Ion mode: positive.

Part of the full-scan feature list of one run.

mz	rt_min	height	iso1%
216.951	0.72	4.2e1	-
242.915	0.72	4.0e1	-
654.859	0.72	3.7e1	-
643.878	0.72	3.5e1	-
125.987	0.73	1.1e2	-
183.964	0.73	7.5e1	-
100.025	0.73	6.9e1	-
184.961	0.73	6.7e1	17
540.886	0.73	3.4e1	-
116.987	0.73	3.1e1	-
628.691	0.77	1.3e2	-
1099.419	0.79	9.5e1	-
1009.478	0.79	8.7e1	-
1126.408	0.79	7.9e1	-
876.516	0.80	1.3e2	-
139.916	0.84	1.3e2	-
275.847	0.84	1.1e2	-
131.055	0.84	1.0e2	-
133.062	0.84	6.1e1	-
104.357	0.85	1.0e2	-
102.054	0.86	6.1e1	-
263.085	0.88	6.1e1	-
219.026	0.88	5.2e1	-
605.015	0.89	5.5e1	-
180.069	0.91	8.5e1	-
1138.194	0.92	1.1e2	-
441.090	0.93	1.3e2	-
279.046	0.93	1.3e2	-
571.097	0.93	1.1e2	-
127.040	0.93	1.0e2	-
263.087	0.93	8.9e1	-
570.106	0.93	8.8e1	-
801.088	0.93	8.5e1	-
758.124	0.93	8.2e1	-
163.062	0.93	7.6e1	-
713.097	0.93	6.1e1	-
776.089	0.93	5.8e1	-
476.157	0.93	5.7e1	-
1037.206	0.93	5.4e1	-
1043.151	0.93	4.8e1	-
232.989	0.93	4.1e1	-
556.096	0.93	3.6e1	-
289.089	0.93	3.5e1	-
463.990	0.94	1.4e2	-
695.084	0.94	1.3e2	-
145.049	0.94	9.8e1	-
598.146	0.94	9.6e1	-
177.040	0.94	7.3e1	-
578.055	0.94	5.5e1	-
365.101	0.94	4.6e1	-
842.069	0.95	9.2e1	-
303.027	0.95	7.9e1	-
892.960	0.95	7.5e1	-
894.961	0.95	5.8e1	-
798.075	0.95	5.4e1	-
856.091	0.95	5.2e1	-
744.098	0.95	4.3e1	-
563.053	0.95	4.2e1	-
115.039	0.95	3.5e1	-
501.950	0.96	9.5e1	-
914.968	0.96	5.0e1	-
332.129	0.96	4.2e1	-
589.900	0.96	3.6e1	-
517.007	0.97	6.7e1	-
230.989	0.98	8.1e1	-
460.199	0.98	4.2e1	-
118.086	0.99	9.8e1	-
277.025	0.99	6.0e1	-
495.007	1.01	6.6e1	-
298.094	1.06	6.4e1	-
113.963	1.06	4.2e1	-
430.966	1.07	6.0e1	-
431.969	1.07	7.5e1	35
430.960	1.08	5.2e1	-
193.929	1.10	3.2e1	-
175.116	1.12	6.1e1	-
131.034	1.12	3.5e1	-
157.016	1.12	3.3e1	-
346.044	1.14	5.5e1	-
340.078	1.14	3.7e1	-
162.021	1.14	3.7e1	-
233.058	1.17	5.1e1	-
128.950	1.17	3.2e1	-
310.086	1.18	1.2e2	-
340.082	1.18	5.0e1	-
158.960	1.18	4.1e1	-
277.029	1.18	3.1e1	-
141.018	1.23	6.5e1	-
124.040	1.24	4.3e1	-
256.079	1.24	4.1e1	-
938.950	1.29	7.4e1	-
368.040	1.29	3.6e1	-
461.993	1.29	1.1e2	-
184.028	1.29	9.4e1	-
871.033	1.29	8.3e1	-
651.164	1.29	5.0e1	-
447.999	1.29	3.9e1	-
424.036	1.29	3.8e1	-
541.120	1.30	1.0e2	-
183.035	1.30	4.5e1	-
348.070	1.31	4.8e1	-
115.039	1.32	4.4e1	-
302.131	1.33	7.2e1	-
179.051	1.34	1.1e2	-
128.951	1.38	4.3e1	-
158.001	1.38	3.6e1	-
277.031	1.41	6.5e1	-
133.033	1.44	6.8e1	-
155.974	1.44	3.6e1	-
150.058	1.45	9.5e1	-
133.030	1.45	7.5e1	-
362.012	1.45	5.1e1	20
340.080	1.45	1.2e2	16
346.047	1.45	5.4e1	-
361.004	1.45	4.9e1	-
311.090	1.45	4.6e1	-
668.083	1.47	5.0e1	-
162.021	1.48	1.3e2	-
180.053	1.48	3.7e1	-
181.044	1.48	3.4e1	-
308.516	1.49	1.0e2	-
308.594	1.49	7.0e1	-
311.096	1.49	6.1e1	-
669.095	1.49	5.2e1	-
290.079	1.49	4.4e1	-
428.033	1.52	4.5e1	-
524.046	1.52	4.1e1	-
123.056	1.52	3.9e1	-
524.061	1.53	4.7e1	-
186.956	1.59	3.2e1	-
307.081	1.59	3.1e1	-
158.003	1.62	4.3e1	-
228.006	1.66	4.4e1	-
211.963	1.67	1.4e2	-
326.964	1.67	1.2e2	-
228.968	1.67	1.2e2	23
215.936	1.67	4.2e1	-
213.960	1.67	3.6e1	-
256.960	1.68	5.9e1	-
141.959	1.75	1.3e2	-
128.953	1.77	4.6e1	-
307.078	1.77	4.1e1	-
186.957	1.77	3.3e1	-
308.090	1.80	6.4e1	-
270.098	1.80	3.3e1	-
173.142	1.82	3.1e1	-
184.978	1.83	4.1e1	-
482.106	1.86	7.3e1	-
355.074	1.88	1.1e2	-
182.080	1.89	1.1e2	-
165.055	1.89	8.4e1	-
130.049	1.89	8.1e1	-
538.127	1.89	7.4e1	29
298.564	1.89	6.4e1	-
666.064	1.89	4.0e1	-
275.560	1.89	3.8e1	-
409.084	1.89	3.7e1	-
101.024	1.89	3.4e1	-
136.073	1.89	3.9e1	-
308.576	1.89	3.2e1	-
113.022	1.90	3.4e1	-
166.070	1.91	5.7e1	-
241.154	1.91	3.9e1	-
170.044	1.91	3.7e1	-
414.161	1.95	6.8e1	-
186.959	1.96	4.1e1	-
176.037	1.98	3.7e1	-
187.055	1.99	3.4e1	-
130.969	2.01	5.8e1	-
138.092	2.01	4.6e1	-
473.205	2.02	6.3e1	-
499.199	2.03	6.9e1	-
147.343	2.04	1.3e2	-
147.397	2.04	8.7e1	-
180.070	2.05	5.7e1	-
102.129	2.07	5.5e1	11
102.126	2.08	7.0e1	-
186.956	2.09	4.9e1	-
130.967	2.16	7.1e1	-
210.077	2.17	3.5e1	-
342.137	2.18	8.7e1	-
229.155	2.18	3.2e1	-
124.040	2.19	8.0e1	-
275.107	2.19	4.3e1	-
253.129	2.20	4.7e1	-
323.061	2.28	1.1e2	37
356.021	2.29	4.2e1	-
128.951	2.34	7.2e1	-
130.008	2.34	3.8e1	-
146.060	2.37	1.2e2	-
403.113	2.37	5.9e1	-
223.053	2.39	4.2e1	-
102.013	2.40	3.8e1	-
508.149	2.42	5.2e1	-
211.082	2.43	9.7e1	-
186.957	2.44	5.7e1	-
111.020	2.44	3.2e1	-
138.055	2.45	8.1e1	-
329.054	2.45	4.7e1	-
125.024	2.45	4.3e1	-
385.102	2.46	3.7e1	-
127.038	2.52	8.1e1	-
109.028	2.52	4.2e1	-
750.046	2.53	8.3e1	-
752.055	2.53	4.3e1	-
735.125	2.54	1.4e2	-
886.033	2.54	8.6e1	-
330.084	2.54	6.5e1	-
871.010	2.54	5.2e1	-
344.084	2.54	4.1e1	-
182.032	2.54	3.4e1	-
770.046	2.54	3.3e1	-
460.958	2.55	1.1e2	-
312.077	2.55	1.1e2	-
223.052	2.55	8.0e1	-
465.958	2.55	4.8e1	-
602.071	2.55	4.4e1	-
299.915	2.55	3.2e1	-
167.091	2.57	1.3e2	-
178.050	2.57	3.4e1	-
365.193	2.61	4.5e1	-
358.088	2.65	6.2e1	-
137.022	2.65	4.7e1	-
112.076	2.65	3.7e1	-
155.033	2.66	8.2e1	-
252.073	2.66	3.2e1	-
162.056	2.67	4.7e1	-
220.118	2.71	1.0e2	-
206.044	2.76	5.7e1	-
415.115	2.76	3.4e1	-
283.076	2.82	4.9e1	-
238.091	2.83	1.3e2	-
188.111	2.83	1.2e2	-
400.141	2.83	1.2e2	-
534.020	2.83	5.5e1	-
453.056	2.83	4.1e1	-
111.018	2.85	3.8e1	-
158.002	2.88	1.0e2	-
339.054	2.89	5.2e1	-
130.008	2.94	5.3e1	-
102.014	2.95	4.1e1	-
746.243	2.95	3.1e1	-
285.996	2.99	4.5e1	-
284.990	2.99	6.3e1	-
130.967	3.04	8.4e1	10
186.957	3.06	6.9e1	-
475.976	3.08	3.6e1	-
395.012	3.09	5.7e1	-
392.145	3.12	3.7e1	22
111.019	3.15	4.6e1	-
102.014	3.17	4.0e1	-
128.952	3.19	7.3e1	11
111.981	3.20	3.4e1	-
113.964	3.22	1.4e2	-
413.133	3.22	3.8e1	-
173.025	3.23	3.5e1	-
192.067	3.25	3.2e1	-
307.171	3.29	4.5e1	-
732.273	3.29	4.5e1	-
111.021	3.29	3.8e1	-
141.960	3.30	7.6e1	-
186.956	3.31	6.2e1	-
467.070	3.34	1.1e2	-
1013.145	3.34	4.4e1	-
737.221	3.35	1.3e2	-
185.122	3.35	8.2e1	-
996.104	3.35	7.4e1	44
753.086	3.35	6.9e1	-
368.102	3.35	6.7e1	-
916.152	3.35	6.0e1	34
991.282	3.35	5.0e1	-
745.105	3.35	3.5e1	-
989.234	3.35	3.5e1	-
968.072	3.35	3.5e1	-
532.071	3.35	3.2e1	-
871.096	3.36	1.1e2	-
239.051	3.36	8.1e1	-
401.099	3.36	7.7e1	-
623.180	3.36	7.6e1	-
352.085	3.36	6.7e1	-
987.243	3.36	6.2e1	-
189.049	3.36	5.5e1	-
496.119	3.36	5.0e1	-
351.099	3.36	4.9e1	-
951.050	3.36	4.6e1	76
1266.242	3.36	4.6e1	-
1186.271	3.36	4.4e1	-
1319.152	3.36	4.4e1	-
992.272	3.36	3.4e1	-
449.063	3.37	1.0e2	-
367.096	3.37	6.6e1	-
665.052	3.37	4.7e1	-
735.201	3.37	3.9e1	31
393.065	3.37	9.2e1	-
279.136	3.37	4.6e1	-
487.008	3.37	3.3e1	-
487.021	3.38	3.4e1	-
154.989	3.42	3.2e1	-
225.072	3.42	4.9e1	-
102.014	3.46	4.2e1	-
903.275	3.47	5.8e1	-
158.003	3.48	9.5e1	-
457.109	3.53	3.9e1	-
369.117	3.53	3.6e1	-
757.223	3.55	6.5e1	-
758.207	3.55	4.6e1	-
130.008	3.58	6.1e1	-
327.195	3.59	3.1e1	-
369.113	3.69	5.7e1	-
174.109	3.70	3.2e1	-
186.956	3.72	6.3e1	-
744.226	3.74	3.7e1	-
422.141	3.75	5.9e1	-
385.052	3.75	4.5e1	-
154.989	3.78	3.5e1	-
130.008	3.79	5.2e1	-
102.014	3.79	4.6e1	-
398.184	3.82	1.1e2	-
174.968	3.82	7.3e1	-
236.132	3.82	5.4e1	-
1059.253	3.83	1.1e2	-
373.114	3.83	6.6e1	-
603.105	3.83	5.4e1	-
792.720	3.83	5.3e1	-
145.048	3.83	5.2e1	-
482.049	3.83	5.1e1	38
599.659	3.83	3.7e1	-
406.097	3.83	3.7e1	-
801.198	3.84	1.2e2	-
325.111	3.84	1.2e2	-
378.022	3.84	1.1e2	-
418.168	3.84	1.0e2	-
207.478	3.84	9.1e1	-
602.090	3.84	8.8e1	-
609.142	3.84	8.4e1	50
811.214	3.84	8.2e1	-
415.084	3.84	7.8e1	-
1060.240	3.84	6.9e1	-
432.187	3.84	6.9e1	-
531.168	3.84	6.8e1	-
1212.291	3.84	6.3e1	-
662.115	3.84	4.7e1	62
349.071	3.84	3.9e1	-
369.114	3.85	7.5e1	-
923.120	3.86	3.7e1	-
595.167	3.87	5.2e1	-
403.116	3.87	4.4e1	-
385.112	3.87	3.9e1	-
452.034	3.88	1.0e2	-
757.215	3.88	1.0e2	-
877.192	3.88	8.9e1	48
383.121	3.88	6.6e1	-
382.099	3.88	5.2e1	-
398.114	3.88	4.7e1	-
219.057	3.88	4.6e1	-
1010.058	3.88	3.6e1	-
380.102	3.88	3.3e1	-
423.080	3.89	6.9e1	-
319.143	3.89	5.7e1	-
479.076	3.89	5.1e1	-
186.955	3.92	6.0e1	-
186.958	3.94	6.2e1	-
411.083	3.97	1.3e2	-
741.224	3.97	4.6e1	-
418.171	3.97	1.2e2	-
386.117	3.97	8.7e1	-
226.081	3.97	7.4e1	-
790.278	3.97	7.2e1	-
175.039	3.97	6.4e1	-
595.162	3.97	5.4e1	-
796.229	3.97	4.7e1	-
811.147	3.98	1.2e2	-
409.108	3.98	1.1e2	23
433.109	3.98	1.0e2	-
432.182	3.98	7.4e1	-
700.279	4.00	3.8e1	-
387.201	4.01	8.7e1	-
208.143	4.01	6.6e1	-
432.262	4.02	7.8e1	-
225.149	4.02	7.0e1	-
189.129	4.02	4.9e1	-
163.112	4.02	3.4e1	-
373.125	4.03	3.6e1	-
209.044	4.03	3.3e1	-
191.035	4.03	1.0e2	-
787.224	4.05	4.7e1	-
787.232	4.06	6.4e1	-
128.952	4.08	7.5e1	-
102.013	4.08	5.2e1	-
158.002	4.09	1.1e2	-
141.960	4.14	6.3e1	-
699.118	4.15	3.2e1	-
424.008	4.16	3.5e1	-
207.065	4.17	6.3e1	-
154.989	4.17	3.4e1	-
193.048	4.19	1.1e2	-
353.170	4.19	5.1e1	-
325.059	4.20	6.8e1	-
326.067	4.20	3.7e1	-
484.180	4.21	3.6e1	-
